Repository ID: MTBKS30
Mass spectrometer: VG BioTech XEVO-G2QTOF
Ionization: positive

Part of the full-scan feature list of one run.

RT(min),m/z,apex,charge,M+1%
11.13,207.160,6.3e2,-,-
11.13,601.419,3.4e2,-,-
11.13,283.264,6.3e2,-,-
11.13,381.237,3.6e2,-,-
11.13,354.411,6.3e2,-,-
11.13,270.279,4.5e2,-,-
11.14,315.194,3.3e2,-,-
11.14,142.097,3.1e2,-,-
11.14,267.263,5.0e2,-,-
11.14,297.237,3.1e2,-,-
11.14,153.137,4.4e2,-,-
11.14,281.249,5.7e2,-,-
11.14,267.270,5.6e2,-,-
11.14,242.283,3.8e2,-,-
11.14,207.154,4.3e2,-,-
11.14,163.112,5.0e2,-,-
11.14,202.180,5.0e2,-,-
11.14,251.183,3.5e2,-,-
11.15,226.180,6.4e2,-,-
11.15,616.417,4.6e2,-,-
11.15,200.167,4.1e2,-,-
11.15,661.398,3.5e2,-,-
11.15,662.414,4.1e2,-,-
11.16,283.288,4.1e2,-,-
11.16,254.154,4.0e2,-,-
11.16,661.414,3.8e2,-,-
11.16,187.125,3.6e2,-,-
11.16,170.094,3.5e2,-,-
11.16,245.114,5.6e2,-,-
11.16,435.292,4.9e2,-,-
11.16,170.097,3.5e2,-,-
11.16,225.168,8.3e2,-,-
11.16,158.115,4.0e2,-,-
11.16,622.278,3.5e2,-,-
11.17,225.172,7.1e2,-,-
11.17,130.159,6.1e2,-,-
11.17,617.423,4.0e2,-,-
11.17,236.149,3.2e2,-,-
11.17,245.119,4.7e2,-,-
11.17,149.021,4.0e2,-,-
11.17,240.161,6.2e2,-,-
11.17,283.266,4.2e2,-,-
11.17,591.262,3.8e2,-,-
11.18,225.165,6.5e2,-,-
11.18,202.181,5.3e2,-,-
11.18,289.141,3.4e2,-,-
11.18,616.400,3.6e2,-,-
11.18,279.230,3.1e2,-,-
11.18,226.176,4.9e2,-,-
11.18,595.279,3.1e2,-,-
11.19,599.398,6.0e2,-,-
11.19,354.402,3.5e2,-,-
11.19,130.158,6.1e2,-,-
11.19,282.285,4.3e2,-,-
11.19,391.283,3.8e2,-,-
11.19,153.138,6.3e2,-,-
11.19,600.399,3.6e2,-,-
11.19,235.183,3.4e2,-,-
11.19,354.410,4.5e2,-,-
11.19,256.261,3.0e2,-,-
11.20,628.497,4.6e2,1,44
11.20,158.118,5.4e2,-,-
11.20,245.115,4.8e2,-,-
11.20,621.270,4.4e2,-,-
11.20,124.087,4.3e2,-,-
11.20,649.425,3.9e2,-,-
11.20,584.463,3.2e2,-,-
11.20,591.255,3.1e2,-,-
11.20,124.085,4.2e2,-,-
11.20,149.025,3.6e2,-,-
11.20,240.158,5.4e2,-,-
11.20,207.159,5.1e2,-,-
11.20,590.234,3.4e2,-,-
11.20,540.445,3.3e2,-,-
11.21,335.199,3.2e2,-,-
11.21,236.144,4.2e2,-,-
11.21,590.254,5.0e2,-,-
11.21,590.244,4.4e2,-,-
11.21,184.987,3.4e2,-,-
11.21,649.432,3.2e2,-,-
11.22,254.156,4.6e2,-,-
11.22,225.172,6.6e2,-,-
11.22,315.195,5.4e2,-,-
11.22,584.472,4.3e2,-,-
11.22,525.229,3.6e2,-,-
11.22,601.417,5.4e2,-,-
11.22,207.159,4.8e2,-,-
11.22,473.323,4.6e2,-,-
11.22,283.265,3.6e2,-,-
11.22,452.395,3.1e2,-,-
11.22,615.401,7.5e2,1,56
11.22,158.115,4.3e2,-,-
11.22,149.022,4.1e2,-,-
11.22,496.420,3.9e2,-,-
11.22,354.414,3.3e2,-,-
11.23,142.099,3.6e2,-,-
11.23,633.416,3.8e2,-,-
11.23,317.210,5.0e2,-,-
11.23,435.296,3.5e2,-,-
11.23,385.264,3.4e2,-,-
11.23,381.247,7.2e2,-,-
11.23,525.219,4.5e2,-,-
11.23,467.279,3.4e2,-,-
11.24,451.284,6.8e2,-,-
11.24,617.423,4.0e2,-,-
11.24,182.125,3.4e2,-,-
11.24,270.278,4.6e2,-,-
11.24,202.184,4.5e2,-,-
11.24,315.202,3.6e2,-,-
11.24,391.340,3.4e2,-,-
11.24,163.112,6.0e2,-,-
11.24,279.090,3.3e2,-,-
11.24,381.242,7.0e2,1,38
11.24,226.184,4.6e2,-,-
11.24,385.270,4.5e2,-,-
11.24,236.144,3.8e2,-,-
11.24,289.139,3.3e2,-,-
11.25,589.239,6.1e2,-,-
11.25,615.396,4.8e2,1,37
11.25,153.142,4.3e2,-,-
11.25,299.702,8.1e2,-,-
11.25,240.161,4.9e2,-,-
11.25,480.271,3.4e2,-,-
11.25,429.303,3.7e2,-,-
11.25,593.266,3.4e2,-,-
11.25,347.314,3.2e2,-,-
11.25,451.272,3.7e2,-,-
11.25,649.427,3.1e2,-,-
11.26,112.086,4.6e2,-,-
11.26,661.428,4.1e2,-,-
11.26,245.113,6.0e2,-,-
11.26,289.142,4.4e2,-,-
11.26,473.315,3.9e2,-,-
11.26,385.275,3.1e2,-,-
11.26,339.344,4.0e2,-,-
11.26,200.165,3.8e2,-,-
11.26,240.157,5.8e2,-,-
11.26,589.257,4.9e2,-,-
11.26,354.416,4.5e2,-,-
11.26,163.111,3.4e2,-,-
11.26,349.178,3.2e2,-,-
11.27,237.151,3.2e2,-,-
11.27,271.270,3.5e2,-,-
11.28,349.186,3.3e2,-,-
11.28,600.419,6.6e2,-,-
11.28,202.180,5.5e2,-,-
11.28,240.161,5.2e2,-,-
11.29,381.245,6.3e2,-,-
11.29,226.182,5.7e2,-,-
11.29,589.249,4.1e2,-,-
11.29,158.121,3.5e2,-,-
11.29,187.126,3.5e2,-,-
11.29,315.197,3.4e2,-,-
11.30,226.178,4.4e2,-,-
11.30,111.020,4.2e2,-,-
11.30,112.087,5.2e2,-,-
11.30,617.424,3.8e2,-,-
11.30,385.348,4.1e2,-,-
11.30,130.163,4.1e2,-,-
11.30,617.437,3.6e2,-,-
11.31,384.337,4.6e2,-,-
11.31,254.154,3.8e2,-,-
11.31,240.158,3.4e2,-,-
11.31,245.114,8.5e2,-,-
11.31,617.416,4.0e2,1,50
11.31,143.126,3.4e2,-,-
11.31,339.355,3.2e2,-,-
11.31,616.406,4.3e2,-,-
11.31,381.236,6.3e2,-,-
11.31,354.412,4.2e2,-,-
11.31,341.215,3.3e2,-,-
11.32,601.414,5.4e2,-,-
11.32,163.111,3.9e2,-,-
11.32,339.341,7.9e2,-,-
11.32,200.164,3.5e2,-,-
11.32,354.409,5.3e2,-,-
11.33,299.700,8.4e2,-,-
11.33,143.123,3.4e2,-,-
11.33,525.223,7.8e2,-,-
11.33,451.283,5.8e2,1,44
11.33,589.236,3.5e2,-,-
11.33,365.153,3.5e2,-,-
11.33,170.094,4.1e2,-,-
11.33,236.141,3.2e2,-,-
11.33,315.192,4.0e2,-,-
11.33,349.175,3.4e2,-,-
11.34,662.406,4.1e2,-,-
11.34,242.284,3.8e2,-,-
11.34,237.146,3.1e2,-,-
11.34,251.187,3.1e2,-,-
11.34,240.157,6.1e2,-,-
11.34,525.212,5.9e2,-,-
11.34,236.962,3.4e2,-,-
11.34,616.407,3.4e2,-,-
11.34,245.116,6.5e2,-,-
11.34,187.127,3.2e2,-,-
11.34,158.117,7.0e2,-,-
11.34,479.293,3.1e2,-,-
11.35,142.096,3.6e2,-,-
11.35,365.173,3.9e2,-,-
11.35,135.080,3.3e2,-,-
11.35,245.117,6.0e2,1,19
11.36,526.224,3.1e2,-,-
11.36,254.155,3.9e2,-,-
11.36,240.160,5.7e2,-,-
11.36,143.124,4.6e2,-,-
11.36,254.151,3.5e2,-,-
11.36,871.569,3.4e2,-,-
11.36,158.115,6.4e2,-,-
11.36,171.153,3.6e2,-,-
11.36,354.404,3.5e2,-,-
11.36,381.166,3.4e2,-,-
11.37,600.413,5.7e2,1,27
11.37,349.179,5.1e2,-,-
11.37,335.205,3.6e2,-,-
11.37,399.199,3.0e2,-,-
11.37,525.214,5.0e2,-,-
11.37,526.230,3.8e2,-,-
11.37,599.401,8.3e2,-,-
11.37,236.144,4.1e2,-,-
11.37,207.159,3.8e2,-,-
11.38,112.087,5.0e2,-,-
11.38,226.176,3.9e2,-,-
11.38,599.419,6.8e2,-,-
11.38,615.398,3.3e2,-,-
11.38,240.159,4.7e2,-,-
11.38,233.080,3.8e2,-,-
11.38,170.099,3.2e2,-,-
11.39,153.138,5.8e2,-,-
11.39,367.189,3.2e2,-,-
11.39,422.299,4.1e2,-,-
11.39,130.158,5.8e2,-,-
11.39,647.260,4.4e2,-,-
11.39,335.199,3.2e2,-,-
11.40,339.349,3.7e2,-,-
11.40,202.180,4.0e2,-,-
11.40,153.141,3.7e2,-,-
11.40,111.020,4.2e2,-,-
11.40,351.190,3.4e2,-,-
11.41,354.412,5.5e2,1,36
11.41,655.279,3.3e2,-,-
11.41,599.416,6.0e2,-,-
11.41,422.305,3.7e2,-,-
11.41,351.195,3.3e2,-,-
11.42,367.184,3.2e2,-,-
11.42,234.962,3.1e2,-,-
11.42,242.283,3.1e2,-,-
11.42,349.179,3.3e2,-,-
11.42,525.226,6.8e2,1,23
11.42,829.494,3.7e2,-,-
11.45,124.085,4.2e2,-,-
11.45,236.141,3.8e2,-,-
11.45,422.305,3.5e2,-,-
11.45,365.163,3.0e2,-,-
11.45,335.197,3.8e2,-,-
11.46,254.155,4.3e2,-,-
11.46,289.141,5.5e2,-,-
11.46,233.079,3.6e2,-,-
11.46,225.168,5.7e2,-,-
11.46,143.126,3.3e2,-,-
11.46,124.087,5.3e2,-,-
11.47,367.186,5.1e2,-,-
11.47,349.179,4.1e2,-,-
11.47,354.409,6.2e2,-,-
11.47,207.159,4.0e2,-,-
11.48,171.152,4.3e2,-,-
11.48,235.179,3.4e2,-,-
11.48,130.159,4.6e2,-,-
11.48,242.283,3.5e2,-,-
11.48,1029.656,3.5e2,-,-
11.48,254.152,3.0e2,-,-
11.48,512.300,7.7e2,-,-
11.49,431.240,5.4e2,-,-
11.49,523.852,3.1e2,-,-
11.49,167.032,5.7e2,-,-
11.49,299.203,3.1e2,-,-
11.49,942.599,5.3e2,1,61
11.49,491.288,3.2e2,-,-
11.49,240.160,4.2e2,-,-
11.49,279.158,7.8e2,-,-
11.50,899.603,3.5e2,-,-
11.50,319.305,3.2e2,-,-
11.50,289.135,4.9e2,-,-
11.50,436.341,4.4e2,1,29
11.50,501.839,4.3e2,-,-
11.50,289.141,7.1e2,-,-
11.50,365.171,3.7e2,-,-
11.50,987.644,3.1e2,-,-
11.50,534.316,5.3e2,-,-
11.50,986.627,3.3e2,-,-
11.50,310.304,3.3e2,-,-
11.51,167.034,6.2e2,-,-
11.51,876.677,4.3e2,-,-
11.51,349.175,3.5e2,-,-
11.51,409.270,3.0e2,-,-
11.51,513.309,4.0e2,2,33
11.51,236.141,3.8e2,-,-
11.51,810.534,3.6e2,-,-
11.51,1029.675,3.4e2,-,-
11.51,371.309,3.4e2,-,-
11.51,534.325,5.2e2,-,-
11.51,479.823,5.0e2,2,65
11.51,1029.653,3.0e2,-,-
11.52,721.475,4.6e2,-,-
11.52,832.623,3.6e2,-,-
11.52,512.805,6.3e2,-,-
11.52,986.646,5.6e2,-,-
11.52,124.086,4.3e2,-,-
11.52,338.351,3.6e2,-,-
11.52,855.561,5.8e2,-,-
11.52,920.681,3.3e2,1,74
11.52,854.549,5.1e2,-,-
11.52,871.572,3.0e2,-,-
11.53,158.118,4.2e2,-,-
11.53,371.320,3.5e2,-,-
11.53,431.241,4.6e2,-,-
11.53,631.117,3.8e2,-,-
11.53,430.237,5.6e2,-,-
11.53,254.153,4.1e2,-,-
11.53,534.317,4.9e2,2,69
11.53,512.799,4.0e2,1,40
11.53,789.608,3.2e2,-,-
11.53,502.340,3.1e2,-,-
11.53,899.594,6.9e2,-,-
11.53,942.599,5.5e2,1,82
11.53,491.293,3.9e2,2,35
11.54,409.276,4.4e2,-,-
11.54,468.278,3.8e2,-,-
11.54,767.512,3.7e2,-,-
11.54,833.636,3.4e2,-,-
11.54,744.584,4.8e2,-,-
11.54,354.405,4.1e2,-,-
11.54,490.792,5.9e2,-,-
11.54,986.654,5.6e2,1,30
11.54,112.087,4.8e2,-,-
11.54,171.144,3.7e2,-,-
11.54,349.179,3.1e2,-,-
11.54,225.172,4.1e2,-,-
11.54,943.642,3.4e2,-,-
11.54,136.022,4.1e2,-,-
11.54,158.120,3.2e2,-,-
11.55,855.573,6.6e2,-,-
11.55,723.497,4.2e2,1,46
11.55,226.177,3.4e2,-,-
11.55,679.446,3.2e2,-,-
11.55,656.529,6.7e2,-,-
11.55,985.660,6.2e2,-,-
11.55,479.827,4.9e2,2,47
11.55,876.658,4.7e2,-,-
11.55,338.340,4.6e2,-,-
11.55,226.181,3.4e2,-,-
11.55,855.561,5.9e2,-,-
11.55,158.114,4.0e2,-,-
11.55,335.200,4.1e2,-,-
11.55,491.291,3.6e2,-,-
11.55,513.313,3.5e2,-,-
11.56,430.243,4.0e2,1,44
11.56,745.591,3.9e2,-,-
11.56,787.479,5.7e2,-,-
11.56,468.278,5.6e2,1,33
11.56,700.537,3.9e2,-,-
11.56,635.426,3.5e2,-,-
11.56,767.510,5.7e2,-,-
11.56,171.148,6.5e2,-,-
11.57,764.519,6.3e2,-,-
11.57,512.805,4.2e2,-,-
11.57,170.096,3.7e2,-,-
11.57,657.540,3.2e2,-,-
11.57,700.558,8.8e2,-,-
11.57,810.526,6.8e2,-,-
11.57,586.461,3.9e2,-,-
11.57,942.590,3.9e2,-,-
11.57,158.120,3.9e2,-,-
11.57,657.527,3.6e2,-,-
11.57,899.615,3.5e2,-,-
11.57,744.586,7.5e2,-,-
11.57,853.590,7.4e2,-,-
11.57,761.409,3.8e2,-,-
11.57,335.196,3.6e2,-,-
11.57,591.405,3.5e2,-,-
11.57,590.393,3.1e2,-,-
11.57,153.139,4.9e2,-,-
11.58,612.514,6.4e2,-,-
11.58,586.452,6.4e2,-,-
11.58,546.389,4.3e2,-,-
11.58,985.659,5.5e2,-,-
11.58,171.144,3.8e2,-,-
11.58,788.610,7.3e2,-,-
11.58,811.539,5.5e2,-,-
11.58,899.598,4.7e2,1,32
11.58,720.374,4.7e2,-,-
11.58,596.505,3.4e2,-,-
11.58,640.533,3.4e2,-,-
11.58,741.333,5.6e2,-,-
11.58,745.580,3.0e2,-,-
11.58,792.562,5.7e2,-,-
11.58,524.449,5.7e2,-,-
11.58,612.490,4.7e2,-,-
11.58,832.654,3.6e2,-,-
11.58,943.620,3.6e2,-,-
